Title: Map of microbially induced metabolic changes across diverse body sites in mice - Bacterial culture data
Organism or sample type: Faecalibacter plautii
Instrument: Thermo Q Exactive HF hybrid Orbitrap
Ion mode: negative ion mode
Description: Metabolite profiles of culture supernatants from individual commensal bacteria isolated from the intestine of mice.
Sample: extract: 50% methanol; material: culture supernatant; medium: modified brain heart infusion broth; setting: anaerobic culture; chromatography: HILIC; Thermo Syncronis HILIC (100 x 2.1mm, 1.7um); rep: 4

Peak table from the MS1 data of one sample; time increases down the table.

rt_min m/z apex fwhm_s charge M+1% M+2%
0.11 100.926 1.6e4 8 - - -
0.24 100.926 1.7e4 9 - - -
0.26 117.928 1.4e4 4 - - -
0.26 271.871 1.0e4 25 - - -
0.29 100.926 1.6e4 5 1 9 -
0.31 100.914 1.4e4 8 - - -
0.31 115.897 1.2e4 10 - - -
0.33 117.924 2.2e4 14 - - -
0.33 100.926 1.9e4 5 1 8 -
0.39 100.926 1.7e4 3 - - -
0.43 100.926 1.6e4 4 - - -
0.44 115.897 1.8e4 19 - - -
0.45 100.926 1.6e4 3 - - -
0.48 100.926 1.4e4 2 - - -
0.49 239.059 1.3e4 2 - - -
0.50 239.128 3.2e4 2 - - -
0.51 297.732 3.9e4 30 1 14 49
0.51 295.735 3.2e4 30 - - -
0.55 167.836 6.6e4 3 - - -
0.55 132.867 6.5e4 5 - - -
0.55 169.833 6.3e4 3 - - -
0.55 163.897 4.2e4 4 - - -
0.55 180.066 4.1e4 3 1 9 -
0.55 287.043 4.1e4 2 - - -
0.55 311.221 3.5e4 2 - - -
0.55 100.952 3.4e4 4 - - -
0.55 115.944 2.9e4 4 - - -
0.55 169.834 2.4e4 4 - - -
0.55 137.024 2.3e4 2 - - -
0.55 119.907 2.2e4 4 - - -
0.55 171.831 2.0e4 3 - - -
0.55 129.055 1.9e4 7 - - -
0.55 171.830 1.9e4 3 - - -
0.55 255.821 1.7e4 3 - - -
0.55 136.862 1.7e4 3 - - -
0.55 257.818 1.6e4 3 - - -
0.55 327.216 1.5e4 2 - - -
0.55 165.894 1.1e4 4 - - -
0.57 500.782 4.8e4 4 - - -
0.57 212.936 2.5e4 4 - - -
0.57 164.071 2.3e4 6 - - -
0.57 202.907 1.9e4 8 - - -
0.57 502.778 1.9e4 4 - - -
0.57 159.102 1.2e4 2 - - -
0.58 157.011 8.8e4 4 1 3 -
0.58 100.926 8.3e4 4 1 5 15
0.58 131.071 6.5e4 3 - - -
0.58 90.933 5.6e4 3 - - -
0.58 201.957 5.1e4 3 - - -
0.58 235.925 4.9e4 4 - - -
0.58 138.019 4.8e4 3 - - -
0.58 194.923 4.6e4 3 - - -
0.58 102.948 4.1e4 4 - - -
0.58 97.931 3.9e4 4 - - -
0.58 330.103 3.5e4 5 - - -
0.58 84.009 3.4e4 5 - - -
0.58 188.949 3.3e4 5 - - -
0.58 100.914 3.1e4 18 - - -
0.58 145.931 3.1e4 5 - - -
0.58 84.990 3.0e4 4 - - -
0.58 189.920 2.9e4 5 - - -
0.58 243.967 2.7e4 4 - - -
0.58 184.934 2.2e4 4 - - -
0.58 111.020 2.1e4 5 - - -
0.58 136.051 2.1e4 10 - - -
0.58 260.915 2.1e4 2 - - -
0.58 543.779 1.9e4 4 - - -
0.58 92.929 1.9e4 2 - - -
0.58 180.899 1.8e4 5 - - -
0.58 83.930 1.8e4 5 - - -
0.58 101.924 1.7e4 4 - - -
0.58 136.894 1.6e4 3 - - -
0.58 117.019 1.6e4 6 - - -
0.58 498.782 1.6e4 4 - - -
0.58 133.014 1.5e4 4 - - -
0.58 185.949 1.5e4 3 - - -
0.58 144.066 1.4e4 10 - - -
0.58 258.915 1.4e4 4 - - -
0.58 299.918 1.4e4 5 - - -
0.58 144.942 1.2e4 4 - - -
0.58 180.972 1.2e4 5 - - -
0.58 270.941 1.1e4 5 - - -
0.58 136.909 1.1e4 5 - - -
0.59 128.959 7.3e4 5 - - -
0.59 102.956 3.7e4 5 - - -
0.59 101.941 3.5e4 5 - - -
0.59 158.082 2.6e4 10 - - -
0.59 116.035 1.7e4 5 - - -
0.59 87.008 1.5e4 6 - - -
0.59 188.932 1.4e4 5 - - -
0.59 254.878 1.3e4 7 - - -
0.59 104.953 1.0e4 5 - - -
0.60 207.836 7.4e4 7 - - -
0.60 205.839 7.2e4 7 - - -
0.60 246.846 4.6e4 9 - - -
0.60 244.849 4.5e4 6 - - -
0.60 137.035 2.5e4 13 - - -
0.60 125.873 2.2e4 10 - - -
0.60 209.833 2.0e4 7 - - -
0.60 215.867 1.6e4 7 - - -
0.60 248.843 1.4e4 6 - - -
0.60 127.870 1.2e4 10 - - -
0.60 217.864 1.0e4 7 - - -
0.62 201.801 8.3e4 9 - - -
0.62 213.888 3.3e4 8 - - -
0.62 215.885 2.1e4 8 - - -
0.62 271.834 1.7e4 5 - - -
0.62 196.810 1.5e4 9 - - -
0.63 297.732 6.3e4 5 1 12 45
0.63 295.735 5.0e4 5 1 13 -
0.63 269.836 2.0e4 5 - - -
0.64 201.858 5.4e4 5 - - -
0.64 236.816 4.5e4 5 - - -
0.64 235.819 3.3e4 4 - - -
0.64 167.836 3.2e4 5 - - -
0.64 156.012 2.9e4 5 - - -
0.64 230.868 2.9e4 5 - - -
0.64 291.784 2.1e4 5 - - -
0.64 293.781 2.0e4 5 - - -
0.64 131.944 1.6e4 7 - - -
0.64 298.855 1.4e4 4 - - -
0.64 171.831 1.2e4 5 - - -
0.65 244.848 7.5e4 5 - - -
0.65 153.868 6.7e4 10 - - -
0.65 155.865 3.9e4 8 - - -
0.67 131.071 8.6e4 3 - - -
0.67 121.029 7.5e4 5 - - -
0.67 228.123 5.5e4 4 - - -
0.67 166.050 5.4e4 3 - - -
0.67 138.019 3.2e4 3 - - -
0.67 431.182 2.6e4 2 - - -
0.67 159.011 2.6e4 3 - - -
0.67 141.019 2.1e4 3 - - -
0.67 112.040 2.0e4 3 - - -
0.67 123.008 1.2e4 4 - - -
0.67 286.128 1.0e4 3 - - -
0.68 200.092 6.1e4 4 - - -
0.68 195.113 5.5e4 6 1 9 -
0.68 157.011 5.0e4 4 - - -
0.68 152.035 4.9e4 2 - - -
0.68 192.928 4.3e4 3 - - -
0.68 146.923 3.9e4 3 - - -
0.68 139.944 3.3e4 3 - - -
0.68 84.990 2.6e4 3 - - -
0.68 184.934 2.3e4 3 - - -
0.68 194.923 1.6e4 2 - - -
0.68 90.933 1.6e4 2 - - -
0.68 148.918 1.5e4 3 - - -
0.68 142.050 1.2e4 4 - - -
0.69 200.128 1.0e5 3 - - -
0.69 187.097 9.7e4 2 - - -
0.69 135.894 8.2e4 4 - - -
0.69 110.036 5.5e4 4 - - -
0.69 193.815 4.0e4 9 - - -
0.69 102.956 3.8e4 4 - - -
0.69 132.900 3.7e4 4 - - -
0.69 229.097 3.3e4 3 - - -
0.69 160.841 2.4e4 10 - - -
0.69 191.019 2.1e4 4 - - -
0.69 137.891 2.0e4 7 - - -
0.69 88.988 1.9e4 4 - - -
0.69 214.086 1.5e4 3 - - -
0.69 169.863 1.4e4 4 - - -
0.69 150.889 1.4e4 4 - - -
0.69 73.970 1.2e4 4 - - -
0.69 92.928 1.2e4 4 - - -
0.69 152.071 1.1e4 3 - - -
0.69 192.066 1.1e4 3 - - -
0.69 94.925 1.1e4 3 - - -
0.70 125.928 9.9e4 3 - - -
0.70 182.988 7.5e4 3 - - -
0.70 145.050 6.4e4 3 - - -
0.70 329.232 6.1e4 3 1 18 -
0.70 297.732 5.5e4 3 - - -
0.70 100.952 4.9e4 4 1 10 -
0.70 295.735 4.3e4 3 - - -
0.70 141.020 3.0e4 4 - - -
0.70 115.943 2.7e4 8 - - -
0.70 128.928 2.6e4 4 - - -
0.70 299.729 2.6e4 3 - - -
0.70 126.997 2.5e4 2 - - -
0.70 228.066 2.4e4 2 - - -
0.70 162.838 2.3e4 9 - - -
0.70 228.993 2.0e4 3 - - -
0.70 144.955 1.9e4 7 - - -
0.70 202.881 1.7e4 4 - - -
0.70 225.112 1.6e4 3 - - -
0.70 176.071 1.5e4 3 - - -
0.70 212.910 1.4e4 4 - - -
0.70 314.833 1.1e4 7 - - -
0.70 165.077 1.1e4 4 - - -
0.71 235.819 9.9e4 4 1 5 29
0.71 198.863 9.3e4 4 - - -
0.71 273.901 7.3e4 2 - - -
0.71 245.848 5.6e4 4 - - -
0.71 100.914 4.8e4 2 - - -
0.71 253.793 4.6e4 4 - - -
0.71 202.856 4.6e4 4 - - -
0.71 199.850 4.2e4 14 - - -
0.71 232.824 4.0e4 4 - - -
0.71 102.937 3.8e4 5 - - -
0.71 334.744 3.4e4 2 1 32 23
0.71 146.927 3.0e4 5 - - -
0.71 115.897 2.8e4 17 - - -
0.71 255.790 2.5e4 4 - - -
0.71 218.816 2.0e4 4 - - -
0.71 353.717 2.0e4 2 1 28 54
0.71 144.890 1.9e4 4 - - -
0.71 269.787 1.8e4 3 - - -
0.71 219.832 1.7e4 3 - - -
0.71 290.852 1.6e4 4 - - -
0.71 261.774 1.6e4 8 - - -
0.71 218.824 1.4e4 3 - - -
0.71 263.771 1.2e4 9 - - -
0.71 228.853 1.2e4 4 - - -
0.71 271.784 1.1e4 5 - - -
0.73 94.004 7.3e4 7 - - -
0.73 194.905 7.2e4 3 - - -
0.73 100.945 4.7e4 4 - - -
0.73 232.931 4.5e4 8 1 13 -
0.73 242.853 2.8e4 4 - - -
0.73 307.879 2.6e4 4 - - -
0.73 176.874 2.3e4 4 - - -
0.73 229.936 2.2e4 8 - - -
0.73 230.868 1.9e4 8 - - -
0.73 300.783 1.9e4 3 - - -
0.73 220.813 1.7e4 4 - - -
0.73 380.712 1.7e4 4 - - -
0.73 141.923 1.5e4 4 - - -
0.73 106.986 1.3e4 3 - - -
0.73 331.855 1.2e4 5 - - -
0.73 328.777 1.1e4 5 - - -
0.73 188.941 1.0e4 8 - - -
0.74 157.900 1.1e5 5 1 13 4
0.74 114.934 1.0e5 7 - - -
0.74 118.926 5.2e4 7 - - -
0.74 180.890 1.7e4 4 - - -
0.74 131.944 1.2e4 4 - - -
0.75 140.931 1.6e4 4 - - -
0.75 98.955 1.2e4 4 - - -
0.76 226.829 4.9e4 5 - - -
0.76 399.700 4.7e4 6 - - -
0.76 416.702 3.3e4 5 1 40 -
0.76 400.700 2.3e4 6 - - -
0.76 249.806 1.5e4 4 - - -
0.76 284.840 1.2e4 6 - - -
0.76 257.855 1.1e4 7 - - -
0.78 316.777 6.2e4 5 1 31 9
0.78 275.832 4.0e4 5 - - -
0.78 154.980 2.6e4 3 - - -
0.78 277.830 1.9e4 5 - - -
0.78 185.895 1.7e4 5 - - -
0.78 185.894 1.2e4 5 - - -
0.79 183.897 4.8e4 5 - - -
0.79 217.853 3.6e4 7 - - -
0.79 57.975 2.3e4 7 - - -
0.79 299.775 2.0e4 7 - - -
0.79 137.904 1.9e4 5 - - -
0.79 214.858 1.8e4 6 - - -
0.79 206.903 1.3e4 5 - - -
0.79 256.845 1.1e4 4 - - -
0.80 224.802 9.5e4 5 - - -
0.80 244.003 8.4e4 3 - - -
0.80 178.880 8.3e4 4 - - -
0.80 61.988 8.1e4 8 - - -
0.80 249.807 5.5e4 3 - - -
0.80 318.736 5.4e4 10 - - -
0.80 121.913 4.7e4 3 - - -
0.80 180.878 3.7e4 4 - - -
0.80 226.801 3.0e4 4 - - -
0.80 190.842 3.0e4 3 - - -
0.80 234.831 2.5e4 3 - - -
0.80 93.009 2.3e4 5 - - -
0.80 152.925 2.1e4 4 - - -
0.80 123.911 1.9e4 2 - - -
0.80 294.830 1.9e4 7 - - -
0.80 231.032 1.6e4 4 - - -
0.80 161.913 1.6e4 5 - - -
0.80 226.799 1.6e4 5 - - -
0.80 228.798 1.2e4 5 - - -
0.80 277.020 1.1e4 3 - - -
0.80 235.895 1.0e4 5 - - -
0.81 108.935 7.5e4 5 - - -
0.81 138.019 6.5e4 3 - - -
0.81 157.872 6.1e4 4 - - -
0.81 157.870 4.0e4 4 - - -
0.81 151.947 3.6e4 4 - - -
0.81 110.933 3.5e4 5 - - -
0.81 215.001 3.1e4 3 - - -
0.81 98.906 1.7e4 4 - - -
0.81 236.829 1.2e4 2 - - -
0.81 64.945 1.2e4 4 - - -
0.81 157.967 1.1e4 4 - - -
0.83 129.055 7.9e4 2 - - -
0.83 125.035 5.1e4 5 - - -
0.83 106.041 1.7e4 3 - - -
0.83 178.050 1.6e4 4 - - -
0.83 293.175 1.2e4 3 - - -
0.84 100.926 6.2e4 8 1 4 -
0.84 189.920 4.2e4 7 - - -
0.84 158.045 4.0e4 2 - - -
0.84 101.941 3.1e4 10 - - -
0.84 127.039 2.6e4 3 - - -
0.84 97.931 2.3e4 12 - - -
0.84 145.931 2.0e4 9 - - -
0.84 101.924 1.2e4 10 - - -
0.84 83.930 1.2e4 13 - - -
0.84 189.040 1.0e4 2 - - -
0.85 125.024 7.0e4 3 - - -
0.85 138.055 5.7e4 3 - - -
0.85 329.232 4.8e4 8 1 19 -
0.85 117.055 4.1e4 3 - - -
0.85 171.011 3.3e4 2 - - -
0.85 111.081 3.0e4 2 - - -
0.85 214.108 2.7e4 2 - - -
0.85 208.097 2.5e4 4 - - -
0.85 198.058 2.2e4 2 - - -
0.85 146.927 2.0e4 8 - - -
0.85 173.081 2.0e4 4 - - -
0.85 124.040 2.0e4 3 - - -
0.85 136.051 1.6e4 5 - - -
0.87 313.835 4.2e4 14 1 9 -
0.87 162.055 2.5e4 7 - - -
0.88 244.847 9.3e4 5 - - -
0.88 184.061 1.8e4 7 - - -
0.88 232.824 1.5e4 13 - - -
0.88 334.744 1.2e4 3 - - -
0.88 269.787 1.1e4 8 - - -
0.89 140.035 5.1e4 7 1 5 -
0.89 110.035 1.8e4 11 - - -
0.89 454.984 1.7e4 2 - - -
0.90 110.024 4.4e4 6 - - -
0.90 187.097 3.3e4 4 - - -
0.90 214.086 2.4e4 4 1 15 -
0.90 153.030 1.6e4 3 - - -
0.90 225.112 1.5e4 7 - - -
0.90 144.891 1.3e4 8 - - -
0.90 328.957 1.2e4 4 - - -
0.90 289.972 1.0e4 4 - - -
0.92 260.969 9.5e4 3 - - -
0.92 109.029 8.2e4 3 - - -
0.92 84.009 3.0e4 8 - - -
0.92 153.019 2.2e4 3 - - -
0.92 115.897 2.1e4 8 - - -
0.92 118.924 1.9e4 14 - - -
0.92 245.006 1.6e4 3 - - -
0.92 305.967 1.4e4 3 - - -
0.92 321.885 1.1e4 3 - - -
0.93 190.928 1.1e5 12 1 2 3
0.93 183.933 1.0e5 6 - - -
0.93 128.035 6.9e4 7 - - -
0.93 103.040 6.3e4 3 - - -
0.93 128.959 4.2e4 10 - - -
0.93 157.011 3.9e4 5 - - -
0.93 195.811 2.2e4 11 - - -
0.93 300.017 1.8e4 2 - - -
0.93 268.079 1.6e4 2 - - -
0.93 139.944 1.5e4 9 - - -
0.93 87.008 1.5e4 11 - - -
0.93 188.949 1.3e4 9 - - -
0.93 246.846 1.2e4 10 - - -
0.93 159.066 1.1e4 5 - - -
0.93 84.990 1.0e4 6 - - -
0.94 146.938 7.7e4 11 - - -
0.94 100.926 4.2e4 3 - - -
0.94 197.045 2.6e4 3 - - -
0.94 137.024 2.0e4 8 - - -
0.94 309.144 1.9e4 5 - - -
0.94 235.925 1.8e4 11 - - -
0.94 330.103 1.8e4 19 1 13 -
0.94 193.815 1.8e4 11 - - -
0.94 102.956 1.4e4 11 - - -
0.94 102.948 1.4e4 11 - - -
0.94 283.074 1.3e4 3 - - -
0.94 172.079 1.3e4 5 - - -
0.95 131.034 5.9e4 4 - - -
0.95 233.048 4.4e4 5 1 10 -
0.95 137.035 2.3e4 17 - - -
0.95 100.914 2.2e4 6 - - -
0.95 318.206 2.0e4 5 1 15 -
0.95 119.050 1.3e4 6 - - -
0.97 201.801 3.6e4 11 - - -
0.97 297.732 3.0e4 11 1 14 45
0.97 295.735 2.6e4 10 1 12 -
0.97 182.988 1.7e4 7 - - -
0.97 255.790 1.7e4 8 - - -
0.97 201.957 1.1e4 9 - - -
0.97 255.821 1.1e4 13 - - -
0.98 124.040 1.9e4 5 - - -
0.98 257.818 1.1e4 14 - - -
0.99 236.816 4.9e4 13 - - -
0.99 207.050 4.2e4 6 1 7 -
0.99 101.024 4.1e4 5 - - -
0.99 235.819 4.0e4 12 - - -
0.99 165.040 4.0e4 6 - - -
0.99 100.914 3.0e4 8 - - -
0.99 110.998 2.7e4 6 - - -
0.99 253.793 2.7e4 8 - - -
0.99 115.897 2.5e4 10 - - -
0.99 100.926 2.3e4 3 - - -
